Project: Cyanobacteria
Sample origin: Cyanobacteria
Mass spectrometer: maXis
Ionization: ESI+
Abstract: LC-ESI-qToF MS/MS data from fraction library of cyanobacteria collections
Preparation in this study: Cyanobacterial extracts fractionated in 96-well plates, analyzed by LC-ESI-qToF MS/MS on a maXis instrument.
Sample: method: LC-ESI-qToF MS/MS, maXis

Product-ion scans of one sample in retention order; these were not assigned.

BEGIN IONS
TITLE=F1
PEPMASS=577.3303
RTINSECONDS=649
157.100 18
209.025 28
223.038 22
249.139 22
361.261 17
396.232 31
421.151 20
435.254 21
441.304 21
447.214 23
463.276 18
507.281 22
535.263 100
536.270 71
574.477 19
575.344 24
575.359 23
575.414 49
END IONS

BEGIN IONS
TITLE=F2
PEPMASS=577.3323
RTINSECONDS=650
250.151 11
253.128 11
277.170 18
279.185 17
289.173 14
319.220 16
329.213 12
396.231 21
435.246 15
450.354 11
461.226 12
463.271 11
529.415 12
535.268 66
536.273 25
537.271 18
574.408 25
575.419 100
END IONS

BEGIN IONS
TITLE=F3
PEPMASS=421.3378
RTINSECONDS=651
94.074 27
107.087 21
141.012 23
149.022 37
149.136 23
191.046 23
194.049 22
200.960 26
281.169 45
321.237 100
323.284 23
345.201 23
349.709 24
357.282 22
376.043 22
419.255 52
419.308 33
419.345 81
END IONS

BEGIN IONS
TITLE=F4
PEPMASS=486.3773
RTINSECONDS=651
161.137 8
215.153 6
279.230 5
280.232 6
329.232 6
330.239 5
360.265 6
361.268 100
362.270 33
362.313 5
403.317 33
404.317 22
405.318 7
444.384 6
445.366 6
483.239 8
484.346 6
484.379 6
END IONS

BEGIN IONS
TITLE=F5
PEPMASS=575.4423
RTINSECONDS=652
165.128 23
193.084 24
239.160 31
249.145 64
279.191 31
301.199 36
311.911 24
319.223 80
329.242 25
385.187 26
435.248 34
481.348 23
533.387 43
535.267 40
536.264 26
572.431 29
573.320 27
573.408 100
END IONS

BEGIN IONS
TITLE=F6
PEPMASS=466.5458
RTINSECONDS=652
108.083 39
176.106 40
177.098 41
187.076 43
189.086 39
196.087 50
223.110 41
241.119 42
253.123 41
258.266 45
297.343 44
312.084 46
383.285 40
397.305 100
398.316 40
425.260 41
446.383 43
464.519 46
END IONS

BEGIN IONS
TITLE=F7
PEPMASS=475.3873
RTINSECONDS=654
107.044 40
127.148 39
140.980 37
197.093 49
216.920 38
225.107 42
227.172 38
247.163 39
279.195 44
342.247 45
348.881 41
349.270 56
360.296 38
363.086 41
388.269 36
391.311 36
429.286 41
473.362 100
END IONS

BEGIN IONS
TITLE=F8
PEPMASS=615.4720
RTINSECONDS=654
184.886 29
185.133 35
248.168 24
249.145 26
271.150 23
279.194 65
280.198 32
309.928 23
317.216 27
321.240 71
339.190 25
359.253 54
371.222 25
461.374 22
547.377 32
573.448 35
612.430 29
613.440 100
END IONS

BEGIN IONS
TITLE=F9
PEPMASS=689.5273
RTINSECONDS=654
233.119 45
249.154 65
273.143 70
277.174 54
285.180 81
286.184 49
303.195 55
345.158 57
368.262 46
381.239 75
387.195 100
456.334 57
503.293 49
647.464 50
659.485 54
686.451 55
687.354 63
687.480 85
END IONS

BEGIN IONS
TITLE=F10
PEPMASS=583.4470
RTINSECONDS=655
261.140 17
262.143 14
263.162 15
279.191 100
280.191 18
281.116 21
327.221 12
331.159 13
413.289 21
430.919 11
483.343 19
485.344 18
539.315 14
551.393 17
565.427 11
580.404 16
581.323 12
581.395 54
END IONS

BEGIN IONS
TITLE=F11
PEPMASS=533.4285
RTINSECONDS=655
173.088 23
238.212 23
289.180 100
329.205 91
331.209 25
332.257 23
359.293 22
411.275 28
419.387 26
453.335 23
455.449 20
469.369 43
487.401 23
490.389 27
491.327 20
515.402 29
530.385 25
531.396 61
END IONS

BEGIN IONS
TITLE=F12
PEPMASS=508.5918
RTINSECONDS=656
145.095 21
185.005 21
222.136 21
256.267 36
256.303 22
284.293 23
312.322 25
326.342 26
341.249 31
387.283 38
427.317 42
441.294 52
469.104 22
490.335 23
505.390 100
506.353 41
506.394 77
506.557 23
END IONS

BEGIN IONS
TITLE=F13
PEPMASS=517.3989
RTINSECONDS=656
192.149 13
203.102 100
204.105 11
221.113 11
242.136 8
249.145 64
250.149 25
263.158 15
270.320 8
277.176 11
289.175 35
333.236 18
334.242 22
335.252 17
420.250 11
430.259 9
484.418 9
515.369 40
END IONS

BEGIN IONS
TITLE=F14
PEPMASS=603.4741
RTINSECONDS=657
204.105 31
230.145 33
289.177 49
317.210 31
372.216 34
375.249 52
417.241 46
418.241 35
432.317 39
450.275 51
450.345 34
452.275 33
459.317 36
539.359 39
583.443 43
600.407 32
601.410 49
601.445 100
END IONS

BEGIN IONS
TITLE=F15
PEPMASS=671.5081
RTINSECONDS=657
139.081 22
184.105 22
329.209 33
330.211 20
361.141 29
361.263 25
362.149 22
365.250 20
399.274 36
455.339 69
456.342 34
485.300 23
503.307 100
623.460 26
624.464 37
669.460 84
669.529 23
669.954 42
END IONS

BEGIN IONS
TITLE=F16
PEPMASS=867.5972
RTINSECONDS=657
137.057 46
175.070 41
246.157 41
259.133 49
287.156 45
363.195 48
395.213 63
431.256 54
485.363 51
494.565 56
566.890 44
582.382 49
599.365 46
799.512 41
863.525 43
864.557 63
864.601 100
865.554 55
END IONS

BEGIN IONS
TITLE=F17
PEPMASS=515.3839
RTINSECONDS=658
132.121 5
132.962 5
175.071 5
203.103 57
204.105 10
221.112 19
249.144 100
250.147 31
251.157 8
277.174 12
289.177 5
333.237 14
334.238 5
429.257 9
430.266 6
439.325 5
512.371 6
513.383 14
END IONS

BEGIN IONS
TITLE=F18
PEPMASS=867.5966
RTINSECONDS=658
158.963 36
217.113 75
226.947 46
229.113 33
285.182 27
357.241 32
363.193 100
379.176 30
431.250 40
438.502 28
494.568 36
495.560 37
515.342 33
531.306 29
532.307 32
614.397 28
817.523 30
865.551 45
END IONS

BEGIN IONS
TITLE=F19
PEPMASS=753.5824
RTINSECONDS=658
152.074 26
229.122 27
245.148 30
246.167 25
321.237 100
345.204 40
402.245 23
455.316 37
458.314 93
459.323 31
491.315 59
570.382 28
709.378 91
710.379 69
711.371 76
749.498 26
751.428 27
751.522 49
END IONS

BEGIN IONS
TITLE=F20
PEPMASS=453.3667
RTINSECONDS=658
109.063 100
111.011 37
141.019 50
147.113 44
157.080 39
162.124 38
183.133 38
187.109 42
209.145 37
242.281 42
254.288 38
319.061 45
321.237 37
321.962 41
381.874 36
405.246 40
412.328 38
450.379 59
END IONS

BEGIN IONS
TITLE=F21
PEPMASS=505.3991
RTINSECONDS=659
107.091 37
144.064 38
225.169 38
256.263 65
261.113 40
270.321 37
277.180 50
282.283 48
385.297 42
388.096 37
388.843 43
398.754 44
427.307 42
429.342 50
450.915 37
503.325 50
503.382 100
503.525 54
END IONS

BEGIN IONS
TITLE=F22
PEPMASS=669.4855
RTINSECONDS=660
226.945 50
249.143 64
250.154 42
288.207 45
289.176 43
307.148 59
319.257 41
331.840 38
361.144 51
365.242 37
455.339 78
456.340 53
503.305 100
623.467 91
624.471 45
627.302 39
666.475 45
667.441 92
END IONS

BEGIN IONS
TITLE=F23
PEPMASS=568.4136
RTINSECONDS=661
147.078 100
158.965 29
193.084 69
203.103 71
208.142 33
226.951 30
253.137 28
272.171 29
277.181 31
279.193 36
280.198 28
303.263 67
339.193 29
438.255 31
488.420 61
489.430 37
565.378 36
565.428 43
END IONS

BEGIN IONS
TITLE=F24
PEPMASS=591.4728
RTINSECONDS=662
204.106 15
237.143 18
283.200 14
287.146 14
329.208 22
333.239 18
335.260 19
374.186 19
381.234 17
388.284 14
407.253 19
421.151 17
422.307 14
450.270 15
549.337 18
588.433 28
589.398 38
589.432 100
END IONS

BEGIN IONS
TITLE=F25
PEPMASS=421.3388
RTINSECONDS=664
124.136 13
149.023 24
150.029 14
168.080 15
196.131 16
221.101 14
238.169 16
281.172 100
282.173 31
299.305 14
321.239 53
322.244 26
334.266 13
339.182 14
360.307 14
412.430 15
418.379 15
419.350 51
END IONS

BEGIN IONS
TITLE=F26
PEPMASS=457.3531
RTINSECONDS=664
120.968 44
195.207 25
226.248 26
227.135 31
258.281 26
321.244 79
345.215 36
415.296 70
416.303 39
416.677 25
417.309 44
428.345 25
433.300 35
434.298 31
435.324 29
455.314 100
455.345 78
455.498 48
END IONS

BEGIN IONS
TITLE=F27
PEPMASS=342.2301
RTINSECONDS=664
102.093 11
130.120 8
153.023 8
159.155 7
165.161 7
190.171 9
257.247 8
270.317 8
276.263 6
322.341 8
326.981 8
340.355 100
END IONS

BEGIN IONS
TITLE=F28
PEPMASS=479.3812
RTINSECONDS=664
66.905 54
148.110 42
177.105 60
191.951 46
202.119 43
223.026 49
231.212 40
278.099 46
280.089 45
312.081 83
354.819 49
376.383 40
404.382 40
419.938 41
441.300 79
456.137 46
477.295 100
477.389 54
END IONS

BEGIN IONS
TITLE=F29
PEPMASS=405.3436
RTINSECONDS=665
171.013 6
173.102 6
181.162 7
193.113 6
231.063 7
277.186 6
304.808 6
312.124 7
326.672 7
346.349 6
367.173 7
388.994 8
389.190 7
392.026 7
397.019 6
401.081 6
401.992 6
403.295 100
END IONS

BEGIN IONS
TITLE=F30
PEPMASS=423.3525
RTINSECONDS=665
158.062 26
160.135 36
168.147 27
169.038 26
179.142 26
184.069 23
217.115 26
263.182 24
271.201 24
321.237 42
361.259 33
367.223 26
375.191 24
392.333 32
397.237 28
404.321 30
421.242 38
421.326 100
END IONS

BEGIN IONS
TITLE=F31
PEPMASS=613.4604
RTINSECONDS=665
111.118 12
237.104 12
263.166 10
279.195 16
307.132 24
313.201 10
314.199 10
315.195 10
329.205 11
355.226 11
357.239 42
358.243 16
360.253 11
573.307 30
574.310 13
610.416 11
611.423 100
611.539 16
END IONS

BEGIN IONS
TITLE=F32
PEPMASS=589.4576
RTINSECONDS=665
203.100 30
207.133 19
229.086 20
230.165 25
279.186 37
291.193 33
319.253 24
323.238 18
329.203 24
333.239 68
334.240 53
334.364 19
341.198 25
419.148 29
421.154 27
497.285 28
547.394 27
587.427 100
END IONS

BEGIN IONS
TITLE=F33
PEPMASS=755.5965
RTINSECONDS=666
177.088 35
189.083 31
217.119 49
245.150 43
257.147 32
289.178 30
313.212 70
314.218 31
373.228 49
385.235 37
411.247 32
413.271 41
458.316 28
491.313 54
705.501 44
751.514 27
753.492 31
753.564 100
END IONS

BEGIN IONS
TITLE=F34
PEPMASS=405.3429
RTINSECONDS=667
149.095 19
151.070 19
153.043 22
158.105 19
177.089 17
179.143 17
205.084 24
213.163 18
279.191 21
280.310 22
336.238 25
336.990 22
350.249 17
401.258 17
402.327 19
403.234 23
403.292 100
403.398 25
END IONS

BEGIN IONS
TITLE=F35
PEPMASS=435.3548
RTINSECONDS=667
98.010 57
127.148 49
153.055 57
155.030 47
182.147 51
189.017 47
227.949 50
259.168 44
261.123 43
284.165 50
309.108 43
338.296 44
340.231 51
388.837 48
418.345 49
432.349 74
433.252 78
433.324 100
END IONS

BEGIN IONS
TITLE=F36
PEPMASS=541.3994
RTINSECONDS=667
203.105 49
204.107 25
210.016 6
218.176 6
249.146 9
289.177 100
290.181 21
303.198 8
359.262 17
360.260 20
361.263 25
362.275 9
377.261 9
378.275 10
393.261 11
407.237 7
539.379 6
539.407 8
END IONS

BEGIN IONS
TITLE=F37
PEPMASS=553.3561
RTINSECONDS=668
145.074 5
189.160 6
205.156 5
209.020 6
218.214 5
229.165 5
245.137 4
253.050 5
279.191 8
291.196 6
327.162 7
329.172 5
441.208 12
497.279 100
498.279 28
551.339 5
551.387 4
551.421 13
END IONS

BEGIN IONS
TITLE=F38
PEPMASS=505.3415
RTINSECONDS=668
139.100 11
207.096 11
249.139 13
256.265 28
257.262 13
261.191 11
263.067 100
264.069 18
299.240 11
307.327 11
387.279 16
463.360 13
469.335 11
487.314 25
488.326 36
502.380 19
503.361 32
503.404 30
END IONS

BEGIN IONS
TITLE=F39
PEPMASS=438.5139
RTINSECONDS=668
107.081 53
117.047 76
119.091 65
121.102 68
126.062 56
133.064 70
137.142 53
151.107 52
181.101 72
186.886 73
371.283 99
379.988 53
389.706 53
398.345 73
399.355 58
405.313 90
435.337 92
436.337 100
END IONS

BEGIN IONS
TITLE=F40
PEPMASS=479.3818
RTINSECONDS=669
121.062 28
138.025 28
146.061 31
201.094 30
219.174 35
237.145 34
242.277 31
256.293 31
312.084 31
348.204 31
381.331 28
436.195 28
437.345 34
439.324 33
460.316 45
476.375 36
477.333 39
477.392 100
END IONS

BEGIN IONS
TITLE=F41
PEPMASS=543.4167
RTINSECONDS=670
191.142 8
203.104 100
204.106 17
219.103 11
221.111 8
253.176 19
289.178 73
290.182 11
313.206 7
355.221 8
357.239 7
359.251 19
360.263 14
361.270 36
377.264 8
501.370 7
540.390 9
541.387 39
END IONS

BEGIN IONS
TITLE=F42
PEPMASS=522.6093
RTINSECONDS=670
122.098 41
135.115 46
205.082 41
247.164 42
270.293 42
270.317 74
299.120 47
346.068 46
479.346 60
481.373 54
483.367 70
484.226 50
485.364 98
515.812 42
519.417 100
520.362 83
520.441 88
520.583 58
END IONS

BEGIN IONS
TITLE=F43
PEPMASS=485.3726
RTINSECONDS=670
163.046 62
185.154 52
195.138 48
209.866 58
219.065 55
257.269 50
261.143 54
287.305 52
314.225 49
403.320 68
406.338 60
469.358 53
477.509 59
482.355 59
482.529 62
483.302 49
483.343 100
483.393 70
END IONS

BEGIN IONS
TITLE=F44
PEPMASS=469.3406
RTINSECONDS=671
109.099 16
147.063 15
175.017 15
177.066 15
217.157 16
304.116 20
329.165 42
362.346 16
372.214 17
380.353 20
401.375 16
404.354 25
408.661 16
429.313 26
466.387 25
466.533 100
467.351 71
467.539 52
END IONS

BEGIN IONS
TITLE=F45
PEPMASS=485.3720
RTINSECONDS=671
147.121 51
158.814 36
206.078 37
209.129 35
212.026 41
305.247 38
306.236 36
310.229 40
338.381 38
341.244 100
343.242 41
361.234 37
403.322 39
405.336 51
442.290 52
467.343 38
483.336 75
483.535 47
END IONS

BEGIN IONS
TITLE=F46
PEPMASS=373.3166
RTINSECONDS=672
119.075 58
158.077 64
161.129 61
162.088 83
163.073 67
178.129 70
208.142 61
283.957 55
285.182 79
289.176 58
292.080 56
331.151 70
332.231 58
334.270 64
371.170 79
371.215 53
371.298 100
371.353 58
END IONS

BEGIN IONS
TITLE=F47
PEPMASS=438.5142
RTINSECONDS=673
142.120 60
169.072 23
169.886 25
183.082 25
200.168 25
237.114 23
253.204 23
265.259 22
270.307 23
321.227 25
326.339 100
326.373 26
363.283 40
398.337 24
405.328 32
424.867 31
428.991 27
435.345 31
END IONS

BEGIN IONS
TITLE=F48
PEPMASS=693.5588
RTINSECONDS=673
217.152 15
233.150 12
261.177 13
285.178 12
289.213 12
301.213 24
329.206 13
357.238 13
387.157 14
395.289 17
421.307 100
422.311 13
437.307 15
643.498 18
649.465 12
675.536 14
691.480 48
691.518 38
END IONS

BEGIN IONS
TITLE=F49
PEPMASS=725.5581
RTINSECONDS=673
289.177 24
292.193 18
315.193 19
344.230 51
375.245 20
509.381 25
510.396 25
539.325 30
557.350 100
558.351 43
679.489 23
681.493 24
685.439 38
686.446 21
721.506 18
723.448 18
723.492 20
723.570 25
END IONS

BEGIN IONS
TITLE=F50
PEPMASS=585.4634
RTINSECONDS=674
127.075 14
249.140 16
265.178 18
279.188 100
280.197 26
299.211 20
328.158 15
329.240 17
333.234 21
386.144 15
403.288 17
410.741 15
485.362 30
515.401 30
516.411 23
582.423 20
583.366 17
583.426 72
END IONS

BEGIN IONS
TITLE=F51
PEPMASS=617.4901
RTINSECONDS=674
124.096 23
279.188 53
291.226 34
361.269 43
362.278 28
387.186 28
388.186 27
415.234 23
439.191 23
450.281 88
451.125 30
451.273 43
575.393 30
614.384 23
614.442 73
614.500 24
614.874 25
615.455 100
END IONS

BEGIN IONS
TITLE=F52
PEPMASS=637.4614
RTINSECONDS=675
145.099 9
216.148 8
279.188 9
280.182 8
289.173 8
317.208 12
318.207 12
339.189 12
341.248 17
362.929 7
363.180 10
365.127 8
383.257 8
407.227 8
634.423 14
634.462 8
635.450 100
635.533 11
END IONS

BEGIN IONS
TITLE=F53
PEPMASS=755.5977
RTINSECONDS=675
160.083 25
177.088 41
191.107 29
205.117 25
229.111 30
233.109 23
261.143 28
262.184 28
327.192 26
344.230 35
348.206 25
413.235 35
458.320 24
491.310 65
513.310 40
711.372 30
720.583 23
753.546 100
END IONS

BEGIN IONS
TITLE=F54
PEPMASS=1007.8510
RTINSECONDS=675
143.007 4
193.117 32
194.121 13
197.136 4
237.108 27
238.112 6
245.155 6
315.187 4
329.210 6
372.839 4
377.260 4
515.132 4
515.405 100
516.410 57
517.410 7
518.431 4
868.582 6
906.875 4
END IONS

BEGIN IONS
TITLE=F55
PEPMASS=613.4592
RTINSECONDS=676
74.052 22
159.014 20
225.058 22
249.144 32
265.123 21
275.201 21
279.189 60
288.160 25
307.132 24
357.237 47
359.253 44
361.270 46
450.285 40
473.211 21
563.788 23
564.459 21
571.393 28
611.428 100
END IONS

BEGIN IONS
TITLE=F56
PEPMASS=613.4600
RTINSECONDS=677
159.082 19
195.138 17
234.123 26
279.194 92
280.195 34
315.192 24
317.209 22
357.240 100
358.243 21
369.194 21
409.156 22
450.271 23
493.576 19
531.391 19
561.697 19
565.875 18
610.376 18
611.445 51
END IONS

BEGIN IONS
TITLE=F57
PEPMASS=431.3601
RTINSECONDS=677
139.074 18
149.097 23
153.050 19
158.962 22
163.127 20
165.086 21
177.092 20
178.118 23
220.752 23
226.951 100
267.136 21
279.187 37
327.702 19
350.063 18
374.170 19
426.431 20
428.741 23
429.371 41
END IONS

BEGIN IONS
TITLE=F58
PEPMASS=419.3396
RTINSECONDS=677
151.106 11
162.126 11
178.087 60
179.087 11
182.176 11
216.137 11
216.936 15
289.928 12
290.210 100
290.871 15
291.215 19
310.103 12
321.243 11
384.212 11
402.743 12
417.226 12
417.298 18
417.326 16
END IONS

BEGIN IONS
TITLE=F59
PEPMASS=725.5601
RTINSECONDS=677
289.179 13
329.206 27
344.232 33
345.232 13
359.249 11
389.229 14
449.349 12
509.382 31
539.350 32
540.347 13
557.351 100
558.356 22
679.490 12
721.567 13
722.497 11
722.538 11
722.582 16
723.526 15
END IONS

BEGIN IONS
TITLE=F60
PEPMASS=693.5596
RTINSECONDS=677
231.142 61
250.150 61
291.153 48
294.203 44
301.211 78
317.204 43
327.197 45
333.240 74
363.248 48
383.289 69
387.150 71
395.288 64
649.480 45
650.447 51
661.528 65
690.467 62
691.495 100
691.791 57
END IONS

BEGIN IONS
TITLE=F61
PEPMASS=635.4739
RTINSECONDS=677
135.122 35
147.113 33
158.960 60
279.194 70
281.147 32
284.293 34
317.208 62
329.213 33
362.923 51
390.888 34
430.916 51
509.291 100
569.493 36
610.423 41
632.436 59
632.520 41
633.448 78
633.535 66
END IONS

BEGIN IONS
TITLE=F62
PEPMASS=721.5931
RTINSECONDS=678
228.146 12
287.195 12
305.177 11
329.241 12
345.225 11
449.338 100
450.339 19
465.333 41
466.337 27
467.339 14
495.367 16
557.351 42
558.356 16
633.518 13
651.535 25
703.560 13
718.528 16
719.479 20
END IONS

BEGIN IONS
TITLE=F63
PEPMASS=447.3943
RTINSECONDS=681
128.061 16
135.052 16
165.100 17
188.085 16
206.200 17
215.102 16
227.090 17
227.117 21
227.150 18
251.112 17
307.315 20
405.311 32
406.317 17
423.323 34
444.331 27
444.453 26
445.315 19
445.365 100
END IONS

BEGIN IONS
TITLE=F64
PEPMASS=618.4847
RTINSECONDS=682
207.096 9
232.181 11
237.141 10
249.148 14
277.175 9
291.193 8
299.191 8
321.234 33
341.246 10
354.205 11
359.251 10
402.314 9
450.276 54
451.283 17
614.451 11
615.452 100
616.395 9
616.450 23
END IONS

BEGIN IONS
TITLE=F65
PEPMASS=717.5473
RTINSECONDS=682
205.085 56
249.144 68
261.178 54
313.204 40
321.239 50
322.238 38
329.242 35
361.196 71
362.200 67
373.230 34
391.243 53
399.279 36
449.336 100
450.339 58
465.339 57
483.340 34
651.524 43
714.551 39
END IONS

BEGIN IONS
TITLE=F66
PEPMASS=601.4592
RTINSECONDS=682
151.074 15
249.144 23
250.142 13
263.160 11
286.189 17
297.180 15
348.260 11
357.232 14
389.233 17
450.278 17
451.295 16
469.362 16
554.423 14
566.385 14
587.520 15
598.432 14
599.278 13
599.427 100
END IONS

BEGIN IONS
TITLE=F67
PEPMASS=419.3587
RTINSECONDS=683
155.088 11
173.086 16
178.081 11
206.145 11
216.916 11
253.191 12
254.184 11
260.181 14
281.165 12
290.207 42
295.142 13
321.112 11
321.238 23
329.035 20
362.383 11
390.384 11
405.779 18
417.306 100
END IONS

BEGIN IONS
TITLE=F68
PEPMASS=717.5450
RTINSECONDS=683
245.150 33
249.143 33
250.145 32
289.215 34
301.213 29
317.200 34
319.189 39
333.238 63
361.197 100
362.203 32
409.298 31
411.322 48
423.318 31
449.335 72
651.529 36
671.530 30
689.531 29
715.505 30
END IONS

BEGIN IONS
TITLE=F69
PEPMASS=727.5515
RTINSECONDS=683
237.138 10
238.158 12
291.152 10
341.214 10
344.226 15
345.230 11
370.254 10
375.239 10
429.279 11
501.344 13
509.382 40
510.384 19
539.338 16
557.352 83
558.354 23
559.350 22
723.575 28
725.539 100
END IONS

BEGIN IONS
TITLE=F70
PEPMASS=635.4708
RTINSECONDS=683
158.962 15
226.948 19
248.174 27
249.146 21
277.902 16
279.185 15
287.156 20
315.191 35
315.799 18
316.202 24
341.257 24
357.240 18
430.920 22
565.443 16
575.349 16
631.441 16
632.483 24
633.444 100
END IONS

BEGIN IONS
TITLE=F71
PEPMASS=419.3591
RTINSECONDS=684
111.116 38
187.142 35
221.892 37
244.218 43
279.204 34
290.209 31
291.202 39
312.138 41
321.233 97
321.312 31
324.990 34
371.334 40
389.327 33
390.896 32
399.255 38
411.727 34
417.258 64
417.314 100
END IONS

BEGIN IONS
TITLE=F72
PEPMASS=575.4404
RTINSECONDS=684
133.105 27
149.131 26
180.060 26
187.144 26
196.168 29
205.204 31
244.144 32
253.138 28
279.187 41
299.198 56
329.204 39
333.288 27
360.794 28
433.273 33
532.433 35
572.441 46
573.409 100
573.485 37
END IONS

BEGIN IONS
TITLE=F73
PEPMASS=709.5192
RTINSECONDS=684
263.079 30
277.177 38
289.175 64
297.188 28
305.211 34
321.237 50
329.211 50
373.236 41
383.255 32
449.247 37
509.381 65
510.373 40
557.356 43
632.491 29
705.556 40
706.510 43
707.364 29
707.497 100
END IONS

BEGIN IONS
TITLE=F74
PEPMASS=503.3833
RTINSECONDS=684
107.087 7
128.022 6
133.100 6
169.067 7
193.027 7
204.136 7
270.310 8
338.032 7
347.828 7
441.368 100
442.371 30
443.372 7
459.337 7
459.378 8
500.406 10
501.334 17
501.384 11
501.428 8
END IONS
